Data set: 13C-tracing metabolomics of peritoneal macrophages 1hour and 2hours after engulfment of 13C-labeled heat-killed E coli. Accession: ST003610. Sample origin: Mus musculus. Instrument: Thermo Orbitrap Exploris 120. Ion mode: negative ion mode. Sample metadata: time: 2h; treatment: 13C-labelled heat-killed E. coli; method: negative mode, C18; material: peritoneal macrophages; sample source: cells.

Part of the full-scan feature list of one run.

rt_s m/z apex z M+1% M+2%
153 551.158 1.2e5 - - -
153 723.497 1.1e5 - - -
153 167.837 1.0e5 - - -
154 365.250 5.7e5 - - -
154 657.529 4.1e5 1 50 -
154 389.246 3.2e5 - - -
154 365.207 2.1e5 - - -
154 819.496 1.4e5 - - -
154 647.466 1.2e5 - - -
154 255.088 1.1e5 - - -
154 504.211 1.1e5 - - -
154 430.215 9.5e4 - - -
154 75.009 9.1e4 - - -
154 791.542 8.5e4 - - -
154 187.098 1.7e5 - - -
154 127.341 1.3e5 - - -
154 159.939 4.4e5 - - -
154 720.497 2.0e5 1 58 -
154 380.248 1.3e5 - - -
154 575.249 1.1e5 - - -
154 159.066 1.1e5 - - -
154 239.202 1.0e5 - - -
154 112.999 1.0e5 - - -
154 161.914 8.7e4 - - -
154 367.246 4.6e5 - - -
154 256.236 1.3e5 - - -
154 158.912 1.3e5 - - -
154 134.891 1.0e5 - - -
154 135.042 8.3e4 - - -
155 771.518 4.2e5 1 68 -
155 680.973 1.7e5 - - -
155 372.294 1.1e5 - - -
155 704.471 1.0e5 - - -
155 726.499 8.6e4 - - -
155 71.014 2.1e5 - - -
155 160.038 1.5e5 - - -
155 147.959 1.5e5 - - -
155 278.050 1.5e5 - - -
155 125.900 1.3e5 - - -
155 802.557 1.2e5 - - -
155 387.294 1.2e5 - - -
155 134.897 3.1e5 - - -
155 698.974 1.3e5 - - -
155 126.905 1.2e5 - - -
155 411.288 1.1e5 - - -
155 365.230 8.4e4 - - -
155 517.278 3.9e5 - - -
155 241.217 3.5e5 - - -
155 86.060 2.9e5 - - -
155 95.728 1.8e5 - - -
155 405.304 1.5e5 - - -
155 315.254 1.4e5 - - -
155 684.455 1.3e5 - - -
155 433.167 1.2e5 - - -
156 897.586 4.5e5 1 70 -
156 97.328 3.0e5 - - -
156 389.288 2.9e5 - - -
156 466.310 1.7e5 - - -
156 532.299 1.5e5 - - -
156 83.025 1.5e5 - - -
156 571.513 1.1e5 - - -
156 80.975 9.5e4 - - -
156 370.262 2.9e5 - - -
156 241.073 2.6e5 - - -
156 443.233 2.1e5 - - -
156 701.536 1.8e5 - - -
156 554.346 1.7e5 - - -
156 523.341 1.6e5 - - -
156 748.987 1.3e5 - - -
156 688.581 1.2e5 - - -
156 737.517 1.1e5 - - -
156 869.554 9.3e4 - - -
156 367.256 4.0e5 - - -
156 700.485 3.7e5 - - -
156 393.312 1.4e5 - - -
156 794.528 1.4e5 - - -
156 713.996 1.2e5 - - -
156 91.816 1.2e5 - - -
156 725.996 1.2e5 - - -
156 297.244 1.1e5 - - -
156 864.532 9.9e4 - - -
156 75.009 9.8e4 - - -
156 505.375 9.8e4 - - -
156 173.082 8.4e4 - - -
157 128.035 2.0e5 - - -
157 129.056 9.7e4 - - -
157 525.357 8.8e4 - - -
157 623.215 1.2e5 - - -
157 797.556 9.0e4 - - -
157 134.897 2.9e5 - - -
157 819.551 1.4e5 - - -
157 691.463 1.2e5 - - -
157 342.173 2.1e5 - - -
157 822.650 1.4e5 - - -
157 531.305 1.4e5 - - -
157 821.567 1.2e5 - - -
157 80.002 1.2e5 - - -
157 161.022 1.1e5 - - -
157 629.368 1.1e5 - - -
157 701.490 8.8e4 - - -
158 793.535 2.4e5 - - -
158 648.308 1.5e5 - - -
158 125.900 1.4e5 - - -
158 381.241 1.2e5 - - -
158 365.250 5.6e5 - - -
158 91.317 2.9e5 - - -
158 409.291 2.9e5 - - -
158 458.261 1.6e5 - - -
158 448.239 1.2e5 - - -
158 735.980 1.2e5 - - -
158 443.223 1.1e5 - - -
158 841.575 1.1e5 - - -
158 382.264 9.7e4 - - -
158 409.262 9.6e4 - - -
158 403.325 1.6e5 - - -
158 728.559 1.3e5 - - -
158 518.263 9.7e4 - - -
158 596.348 1.6e5 - - -
158 134.891 1.3e5 - - -
158 178.067 1.2e5 - - -
158 411.170 9.4e4 - - -
158 144.041 8.1e4 - - -
159 367.246 4.4e5 - - -
159 516.284 3.0e5 - - -
159 530.302 2.8e5 - - -
159 323.190 2.6e5 - - -
159 698.972 1.7e5 - - -
159 365.288 1.7e5 - - -
159 504.211 1.3e5 - - -
159 240.077 1.0e5 - - -
159 341.044 1.0e5 - - -
159 546.239 9.0e4 - - -
159 408.269 1.9e5 - - -
159 68.996 1.6e5 - - -
159 674.973 1.1e5 - - -
159 575.248 9.6e4 - - -
159 556.317 1.3e5 - - -
159 377.086 1.3e5 - - -
159 770.529 1.2e5 - - -
159 518.281 1.2e5 - - -
159 87.617 9.2e4 - - -
160 389.284 2.2e5 - - -
160 711.506 2.1e5 - - -
160 647.466 2.1e5 - - -
160 160.938 2.0e5 - - -
160 777.625 1.6e5 1 66 -
160 126.905 1.6e5 - - -
160 127.341 1.4e5 - - -
160 255.088 9.2e4 - - -
160 492.193 7.8e4 - - -
160 134.897 2.8e5 - - -
160 488.271 2.5e5 - - -
160 734.498 1.8e5 - - -
160 701.147 1.6e5 - - -
160 309.174 1.4e5 - - -
160 581.401 1.1e5 - - -
160 91.816 1.1e5 - - -
160 372.294 9.1e4 - - -
160 91.317 3.2e5 - - -
160 97.328 2.5e5 - - -
160 132.954 2.2e5 - - -
160 849.643 1.9e5 - - -
160 681.552 1.6e5 - - -
160 819.496 1.5e5 - - -
160 684.455 1.5e5 - - -
160 842.547 1.4e5 - - -
160 202.970 1.4e5 - - -
160 455.268 1.2e5 - - -
160 112.999 1.2e5 - - -
160 147.019 1.1e5 - - -
160 821.567 1.1e5 - - -
160 701.513 1.1e5 - - -
160 521.388 8.0e4 - - -
161 116.926 2.4e5 - - -
161 80.975 9.9e4 - - -
161 583.513 5.3e5 1 49 -
161 509.342 2.7e5 - - -
161 659.544 1.7e5 - - -
161 278.188 9.6e4 - - -
161 365.226 1.9e5 - - -
161 134.865 1.6e5 - - -
161 796.543 1.2e5 - - -
161 299.259 2.7e5 - - -
161 297.244 1.4e5 - - -
161 275.049 9.9e4 - - -
162 389.326 5.7e5 - - -
162 134.897 3.2e5 - - -
162 509.386 2.9e5 - - -
162 248.973 1.6e5 - - -
162 612.386 1.6e5 - - -
162 597.368 1.4e5 - - -
162 411.288 1.3e5 - - -
162 160.868 1.0e5 - - -
162 91.317 3.1e5 - - -
162 505.206 2.6e5 - - -
162 674.469 2.2e5 - - -
162 389.331 2.1e5 - - -
162 127.341 1.5e5 - - -
162 660.381 1.3e5 - - -
162 698.513 1.2e5 - - -
162 680.973 1.1e5 - - -
162 701.538 1.0e5 - - -
162 65.482 1.0e5 - - -
162 116.930 5.6e5 - - -
162 365.284 2.4e5 - - -
162 818.591 1.6e5 - - -
162 868.607 1.3e5 - - -
162 284.268 9.3e4 - - -
162 140.986 8.2e4 - - -
162 441.277 3.2e5 - - -
162 254.221 2.5e5 - - -
162 97.328 2.5e5 - - -
162 673.463 2.0e5 - - -
162 802.555 1.6e5 - - -
162 313.165 1.5e5 - - -
162 672.456 1.5e5 - - -
162 688.581 1.3e5 - - -
162 748.989 1.1e5 - - -
162 864.574 1.1e5 - - -
162 268.059 9.9e4 - - -
162 393.278 8.8e4 - - -
163 818.548 2.3e5 - - -
163 686.469 2.0e5 - - -
163 822.561 1.7e5 - - -
163 403.138 1.3e5 - - -
163 256.236 1.2e5 - - -
163 829.572 1.1e5 - - -
163 758.527 9.9e4 - - -
163 393.312 9.3e4 - - -
163 509.342 2.6e5 - - -
163 680.472 1.8e5 - - -
163 331.284 1.4e5 - - -
163 180.034 1.4e5 - - -
163 847.569 1.4e5 - - -
163 713.426 1.3e5 - - -
163 822.651 1.3e5 - - -
163 91.816 1.1e5 - - -
163 161.914 1.1e5 - - -
163 735.980 1.0e5 - - -
163 159.066 9.7e4 - - -
163 480.310 5.2e5 - - -
163 792.532 4.7e5 - - -
163 739.535 4.4e5 - - -
163 711.979 1.5e5 - - -
163 169.834 1.4e5 - - -
163 339.327 1.1e5 - - -
164 699.981 2.4e5 - - -
164 825.565 1.9e5 - - -
164 341.044 1.4e5 - - -
164 439.301 1.3e5 - - -
164 591.342 1.3e5 - - -
164 677.449 1.3e5 - - -
164 672.957 1.2e5 - - -
164 618.484 1.2e5 - - -
164 448.239 8.1e4 - - -
164 734.498 1.5e5 - - -
164 519.258 1.4e5 - - -
164 125.899 1.2e5 - - -
164 685.965 2.4e5 1 43 -
164 779.574 1.6e5 - - -
164 699.497 1.4e5 - - -
164 539.390 9.6e4 - - -
164 518.281 9.3e4 - - -
164 841.574 7.8e4 - - -
164 743.543 3.3e5 - - -
164 792.555 2.8e5 - - -
164 134.898 2.6e5 - - -
164 673.965 1.7e5 - - -
164 112.999 1.3e5 - - -
164 146.997 1.3e5 - - -
164 701.513 9.6e4 - - -
164 740.519 9.0e4 - - -
165 395.293 3.9e5 - - -
165 91.317 3.2e5 - - -
165 83.025 2.2e5 - - -
165 93.021 2.2e5 - - -
165 285.083 2.1e5 - - -
165 160.911 1.8e5 - - -
165 725.495 1.4e5 - - -
165 525.357 9.4e4 - - -
165 573.485 6.6e4 - - -
165 134.897 4.6e5 - - -
165 736.988 2.7e5 - - -
165 389.331 1.9e5 - - -
165 713.995 1.5e5 - - -
165 369.241 1.3e5 - - -
165 401.319 1.3e5 - - -
165 187.098 1.3e5 - - -
165 315.210 1.2e5 - - -
165 353.031 1.0e5 - - -
165 112.015 9.2e4 - - -
165 667.314 7.4e4 - - -
165 365.278 5.3e5 - - -
165 365.343 2.5e5 - - -
165 481.313 1.7e5 - - -
165 72.993 1.7e5 - - -
165 700.988 1.7e5 - - -
165 684.456 1.5e5 - - -
165 794.527 1.4e5 - - -
165 147.959 1.5e5 - - -
165 365.226 1.2e5 - - -
165 572.516 1.1e5 - - -
165 306.201 9.9e4 - - -
166 780.570 1.4e5 - - -
166 674.470 1.3e5 - - -
166 180.034 1.3e5 - - -
166 766.517 1.1e5 - - -
166 242.221 1.1e5 - - -
166 144.041 1.0e5 - - -
166 722.471 8.6e4 - - -
166 818.591 1.6e5 - - -
166 289.070 1.6e5 - - -
166 330.292 1.1e5 - - -
166 371.138 1.0e5 - - -
166 366.251 9.1e4 - - -
166 849.644 1.4e5 - - -
166 581.402 1.2e5 - - -
166 471.264 1.1e5 - - -
166 842.548 1.0e5 - - -
167 377.086 2.1e5 - - -
167 471.274 1.7e5 - - -
167 871.691 1.2e5 - - -
167 701.534 1.2e5 - - -
167 769.557 8.6e4 - - -
167 158.871 2.2e5 - - -
167 680.473 1.4e5 - - -
167 649.519 1.3e5 - - -
167 513.303 1.0e5 - - -
167 389.337 8.8e4 - - -
167 100.934 7.9e4 - - -
167 261.985 6.3e4 - - -
167 248.582 2.2e5 - - -
167 571.112 1.8e5 - - -
167 75.009 1.4e5 - - -
167 547.235 1.2e5 - - -
167 291.067 1.1e5 - - -
167 97.328 1.9e5 - - -
167 116.934 1.2e5 - - -
167 91.816 1.1e5 - - -
167 737.492 8.8e4 - - -
167 114.020 8.2e4 - - -
167 592.337 8.0e4 - - -
168 367.256 5.6e5 - - -
168 847.569 2.3e5 1 45 -
168 415.307 1.1e5 - - -
168 704.471 8.8e4 - - -
168 797.533 4.2e5 - - -
168 127.341 1.4e5 - - -
168 702.543 1.2e5 - - -
168 779.574 1.2e5 - - -
168 157.863 7.5e4 - - -
168 714.509 4.5e5 - - -
168 311.296 4.0e5 - - -
168 134.898 2.4e5 - - -
168 523.341 1.4e5 - - -
168 199.007 1.2e5 - - -
168 112.999 1.0e5 - - -
168 305.216 9.2e4 - - -
168 871.692 8.1e4 - - -
168 509.386 3.0e5 - - -
168 159.942 1.3e5 - - -
168 240.077 1.2e5 - - -
168 736.529 1.1e5 - - -
168 448.239 8.7e4 - - -
169 798.537 1.8e5 - - -
169 641.591 1.4e5 - - -
169 469.293 9.5e4 - - -
169 147.019 8.5e4 - - -
169 571.513 3.3e5 1 51 -
169 726.545 1.9e5 - - -
169 417.172 1.8e5 - - -
169 383.257 1.7e5 - - -
169 160.038 1.6e5 - - -
169 864.573 1.4e5 - - -
169 365.235 1.1e5 - - -
169 337.205 1.1e5 - - -
169 844.606 9.6e4 - - -
169 701.513 9.0e4 - - -
169 134.866 8.6e4 - - -
169 367.246 4.0e5 - - -
169 780.472 1.3e5 - - -
169 526.204 1.1e5 - - -
169 392.284 8.1e4 - - -
170 192.083 1.2e5 - - -
170 842.548 9.8e4 - - -
170 125.900 1.6e5 - - -
170 790.538 1.6e5 - - -
170 178.067 1.3e5 - - -
170 613.560 1.2e5 - - -
170 830.583 9.7e4 - - -
170 305.249 5.4e5 - - -
170 351.231 1.7e5 - - -
170 635.544 1.2e5 - - -
170 134.891 1.5e5 - - -
170 80.002 1.0e5 - - -
170 467.232 9.2e4 - - -
171 389.326 3.5e5 - - -
171 127.341 1.6e5 - - -
171 735.980 1.3e5 - - -
171 519.258 1.2e5 - - -
